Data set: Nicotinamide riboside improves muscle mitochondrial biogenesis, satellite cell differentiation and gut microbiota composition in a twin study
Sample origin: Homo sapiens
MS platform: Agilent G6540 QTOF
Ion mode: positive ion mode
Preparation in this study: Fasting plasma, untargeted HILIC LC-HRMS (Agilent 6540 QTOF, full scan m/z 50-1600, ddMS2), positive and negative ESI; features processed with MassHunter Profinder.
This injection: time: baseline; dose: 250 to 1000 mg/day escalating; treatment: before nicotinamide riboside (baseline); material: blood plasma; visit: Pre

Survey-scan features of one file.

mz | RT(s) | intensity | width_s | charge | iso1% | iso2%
528.196 | 319 | 4.1e2 | 15 | - | - | -
225.132 | 320 | 1.0e3 | 12 | - | - | -
432.121 | 320 | 6.7e2 | 5 | - | - | -
377.325 | 320 | 6.0e2 | 37 | - | - | -
141.066 | 320 | 5.0e2 | 4 | - | - | -
197.129 | 320 | 4.6e2 | 5 | - | - | -
679.508 | 320 | 4.4e2 | 16 | - | - | -
416.145 | 320 | 1.4e3 | 3 | - | - | -
599.234 | 320 | 8.3e2 | 4 | - | - | -
502.202 | 320 | 7.7e2 | 5 | - | - | -
170.128 | 320 | 5.6e2 | 3 | - | - | -
158.092 | 320 | 4.7e2 | 21 | - | - | -
294.031 | 320 | 4.3e2 | 2 | - | - | -
169.096 | 320 | 3.8e2 | 7 | - | - | -
685.434 | 321 | 1.3e3 | 17 | - | - | -
265.118 | 321 | 6.1e2 | 5 | - | - | -
114.056 | 321 | 6.0e2 | 11 | - | - | -
242.223 | 321 | 5.9e2 | 9 | - | - | -
469.390 | 321 | 5.7e2 | 10 | - | - | -
474.185 | 321 | 5.4e2 | 6 | - | - | -
156.113 | 321 | 5.0e2 | 5 | - | - | -
146.092 | 321 | 4.7e2 | 2 | - | - | -
446.135 | 321 | 4.3e2 | 14 | - | - | -
256.179 | 321 | 4.1e2 | 4 | - | - | -
385.124 | 321 | 1.9e3 | 2 | - | - | -
527.436 | 321 | 6.7e2 | 4 | - | - | -
351.328 | 321 | 4.9e2 | 22 | - | - | -
644.494 | 321 | 4.3e2 | 13 | - | - | -
132.102 | 322 | 1.6e3 | 22 | - | - | -
288.088 | 322 | 5.2e2 | 9 | - | - | -
312.324 | 322 | 4.7e2 | 8 | - | - | -
209.138 | 323 | 5.7e2 | 10 | - | - | -
145.986 | 323 | 4.1e2 | 9 | - | - | -
413.266 | 323 | 1.8e3 | 21 | - | - | -
224.095 | 323 | 7.4e2 | 13 | - | - | -
150.112 | 323 | 7.1e2 | 18 | - | - | -
334.136 | 323 | 6.0e2 | 15 | - | - | -
472.173 | 323 | 5.3e2 | 9 | - | - | -
196.124 | 323 | 4.8e2 | 8 | - | - | -
559.515 | 323 | 4.6e2 | 18 | - | - | -
316.321 | 323 | 4.4e2 | 21 | - | - | -
289.069 | 323 | 3.8e2 | 6 | - | - | -
386.124 | 324 | 1.1e3 | 18 | - | - | -
212.146 | 324 | 1.1e3 | 16 | - | - | -
367.142 | 324 | 9.1e2 | 11 | - | - | -
148.096 | 324 | 8.4e2 | 5 | - | - | -
157.170 | 324 | 6.7e2 | 4 | - | - | -
212.175 | 324 | 4.4e2 | 8 | - | - | -
165.112 | 324 | 4.3e2 | 12 | - | - | -
658.506 | 324 | 5.9e2 | 16 | - | - | -
308.291 | 324 | 5.5e2 | 11 | - | - | -
145.048 | 324 | 4.3e2 | 11 | - | - | -
865.496 | 324 | 3.8e2 | 11 | - | - | -
143.081 | 325 | 1.4e3 | 3 | - | - | -
388.355 | 325 | 4.7e2 | 15 | - | - | -
80.948 | 326 | 1.4e3 | 13 | - | - | -
223.154 | 326 | 7.7e2 | 17 | - | - | -
140.068 | 326 | 1.8e3 | 20 | - | - | -
241.130 | 326 | 1.0e3 | 2 | - | - | -
187.058 | 326 | 7.0e2 | 5 | - | - | -
358.308 | 326 | 6.0e2 | 9 | - | - | -
923.013 | 326 | 4.5e2 | 21 | - | - | -
171.185 | 326 | 4.1e2 | 15 | - | - | -
395.356 | 327 | 7.0e2 | 29 | - | - | -
288.087 | 327 | 5.8e2 | 6 | - | - | -
187.080 | 327 | 5.2e2 | 8 | - | - | -
265.115 | 327 | 4.0e2 | 10 | - | - | -
188.102 | 328 | 1.6e3 | 3 | - | - | -
226.158 | 328 | 7.9e2 | 17 | - | - | -
82.945 | 328 | 5.6e2 | 20 | - | - | -
256.175 | 328 | 5.3e2 | 15 | - | - | -
407.073 | 328 | 4.9e2 | 7 | - | - | -
272.234 | 328 | 4.4e2 | 9 | - | - | -
210.159 | 328 | 6.9e2 | 4 | - | - | -
377.325 | 328 | 6.8e2 | 13 | - | - | -
414.268 | 328 | 5.3e2 | 10 | - | - | -
569.376 | 328 | 5.3e2 | 9 | - | - | -
557.440 | 328 | 4.4e2 | 4 | - | - | -
105.073 | 328 | 3.9e2 | 11 | - | - | -
220.030 | 329 | 1.4e3 | 11 | - | - | -
155.081 | 329 | 7.3e2 | 9 | - | - | -
227.174 | 329 | 7.1e2 | 7 | - | - | -
195.074 | 329 | 1.6e3 | 4 | - | - | -
145.097 | 329 | 1.2e3 | 4 | - | - | -
142.097 | 329 | 8.2e2 | 11 | - | - | -
158.153 | 329 | 5.9e2 | 7 | - | - | -
431.166 | 329 | 5.3e2 | 6 | - | - | -
546.487 | 329 | 5.1e2 | 17 | - | - | -
251.152 | 329 | 4.8e2 | 6 | - | - | -
167.012 | 329 | 4.3e2 | 10 | - | - | -
266.173 | 330 | 8.8e2 | 23 | 1 | 31 | -
163.059 | 330 | 5.3e2 | 10 | - | - | -
406.328 | 331 | 8.8e2 | 12 | - | - | -
231.083 | 331 | 6.1e2 | 15 | - | - | -
244.079 | 331 | 5.5e2 | 2 | - | - | -
686.436 | 331 | 5.3e2 | 20 | - | - | -
209.137 | 331 | 4.5e2 | 4 | - | - | -
289.070 | 331 | 3.9e2 | 4 | - | - | -
180.087 | 331 | 1.9e3 | 12 | - | - | -
391.101 | 331 | 1.7e3 | 11 | 1 | 23 | -
221.025 | 331 | 1.7e3 | 13 | - | - | -
251.185 | 331 | 6.6e2 | 6 | - | - | -
128.082 | 331 | 5.7e2 | 7 | - | - | -
276.194 | 331 | 4.7e2 | 4 | - | - | -
387.124 | 331 | 4.5e2 | 4 | - | - | -
322.282 | 331 | 4.4e2 | 5 | - | - | -
501.198 | 332 | 1.6e3 | 19 | - | - | -
56.049 | 332 | 9.9e2 | 14 | - | - | -
156.114 | 332 | 5.8e2 | 4 | - | - | -
394.165 | 332 | 4.6e2 | 16 | - | - | -
161.092 | 332 | 2.0e3 | 2 | - | - | -
413.084 | 332 | 1.3e3 | 15 | - | - | -
183.074 | 332 | 1.1e3 | 2 | - | - | -
90.935 | 332 | 4.2e2 | 27 | - | - | -
173.129 | 333 | 1.8e3 | 4 | - | - | -
222.113 | 333 | 1.2e3 | 27 | - | - | -
359.122 | 333 | 1.1e3 | 4 | - | - | -
288.228 | 334 | 4.1e2 | 7 | - | - | -
114.056 | 334 | 6.3e2 | 8 | - | - | -
432.121 | 334 | 4.2e2 | 7 | - | - | -
158.091 | 334 | 4.1e2 | 5 | - | - | -
195.185 | 334 | 4.0e2 | 12 | - | - | -
114.065 | 335 | 5.9e2 | 8 | - | - | -
469.390 | 335 | 4.4e2 | 7 | - | - | -
189.087 | 335 | 3.9e2 | 12 | - | - | -
251.037 | 335 | 1.9e3 | 2 | - | - | -
441.997 | 335 | 1.7e3 | 2 | - | - | -
817.040 | 335 | 1.4e3 | 2 | - | - | -
463.979 | 335 | 1.2e3 | 2 | - | - | -
143.048 | 335 | 7.4e2 | 3 | - | - | -
502.198 | 335 | 6.0e2 | 10 | - | - | -
58.065 | 335 | 5.6e2 | 2 | - | - | -
237.233 | 335 | 4.4e2 | 10 | - | - | -
316.983 | 336 | 1.5e3 | 3 | - | - | -
382.378 | 336 | 1.2e3 | 9 | - | - | -
588.993 | 336 | 1.1e3 | 2 | - | - | -
193.143 | 336 | 8.1e2 | 14 | - | - | -
435.320 | 336 | 7.5e2 | 12 | - | - | -
610.977 | 336 | 7.5e2 | 2 | - | - | -
383.392 | 336 | 5.6e2 | 7 | - | - | -
223.113 | 336 | 5.0e2 | 5 | - | - | -
227.177 | 336 | 4.8e2 | 3 | - | - | -
123.056 | 336 | 4.4e2 | 20 | - | - | -
239.148 | 337 | 9.3e2 | 21 | - | - | -
132.076 | 337 | 4.9e2 | 4 | - | - | -
272.232 | 337 | 4.0e2 | 15 | - | - | -
436.337 | 337 | 3.7e2 | 6 | - | - | -
139.050 | 338 | 4.2e2 | 10 | - | - | -
230.097 | 339 | 8.8e2 | 3 | - | - | -
125.032 | 339 | 6.0e2 | 4 | - | - | -
413.267 | 340 | 1.8e3 | 3 | 1 | 29 | -
203.054 | 340 | 1.4e3 | 2 | - | - | -
140.069 | 340 | 1.1e3 | 4 | - | - | -
173.079 | 340 | 9.4e2 | 4 | - | - | -
360.324 | 340 | 7.6e2 | 4 | - | - | -
216.924 | 340 | 6.3e2 | 4 | - | - | -
352.898 | 340 | 4.0e2 | 4 | - | - | -
416.211 | 340 | 3.8e2 | 5 | - | - | -
90.976 | 340 | 1.7e3 | 3 | - | - | -
294.940 | 340 | 1.4e3 | 2 | - | - | -
158.964 | 340 | 1.4e3 | 5 | - | - | -
362.927 | 340 | 1.0e3 | 2 | - | - | -
144.064 | 340 | 1.0e3 | 3 | - | - | -
339.039 | 340 | 4.9e2 | 5 | - | - | -
644.493 | 340 | 4.4e2 | 9 | - | - | -
277.090 | 341 | 1.3e3 | 2 | - | - | -
149.026 | 341 | 6.6e2 | 3 | - | - | -
187.144 | 341 | 5.5e2 | 3 | - | - | -
122.055 | 341 | 5.4e2 | 9 | - | - | -
127.051 | 341 | 4.8e2 | 2 | - | - | -
56.049 | 342 | 1.1e3 | 5 | - | - | -
114.055 | 342 | 7.1e2 | 4 | - | - | -
189.123 | 342 | 6.2e2 | 4 | - | - | -
436.341 | 342 | 5.9e2 | 6 | - | - | -
235.131 | 342 | 4.7e2 | 4 | - | - | -
152.118 | 342 | 3.9e2 | 5 | - | - | -
325.202 | 342 | 3.8e2 | 6 | - | - | -
785.529 | 343 | 4.6e2 | 4 | - | - | -
226.183 | 343 | 3.9e2 | 5 | - | - | -
208.136 | 343 | 5.5e2 | 7 | - | - | -
378.328 | 344 | 6.0e2 | 4 | - | - | -
438.128 | 344 | 5.1e2 | 3 | - | - | -
197.127 | 344 | 4.8e2 | 4 | - | - | -
340.348 | 344 | 4.4e2 | 4 | - | - | -
497.423 | 344 | 4.0e2 | 19 | - | - | -
272.238 | 344 | 3.9e2 | 5 | - | - | -
114.090 | 344 | 3.9e2 | 10 | - | - | -
134.966 | 344 | 3.7e2 | 7 | - | - | -
468.389 | 345 | 1.6e3 | 29 | - | - | -
129.102 | 345 | 8.2e2 | 14 | - | - | -
784.526 | 345 | 7.3e2 | 6 | - | - | -
237.232 | 345 | 7.1e2 | 7 | - | - | -
295.212 | 345 | 5.6e2 | 17 | - | - | -
251.187 | 345 | 5.0e2 | 6 | - | - | -
266.221 | 345 | 4.2e2 | 21 | - | - | -
707.491 | 345 | 4.0e2 | 12 | - | - | -
380.337 | 345 | 1.1e3 | 27 | - | - | -
227.174 | 345 | 8.8e2 | 10 | - | - | -
243.288 | 345 | 7.6e2 | 7 | - | - | -
317.057 | 345 | 6.6e2 | 11 | - | - | -
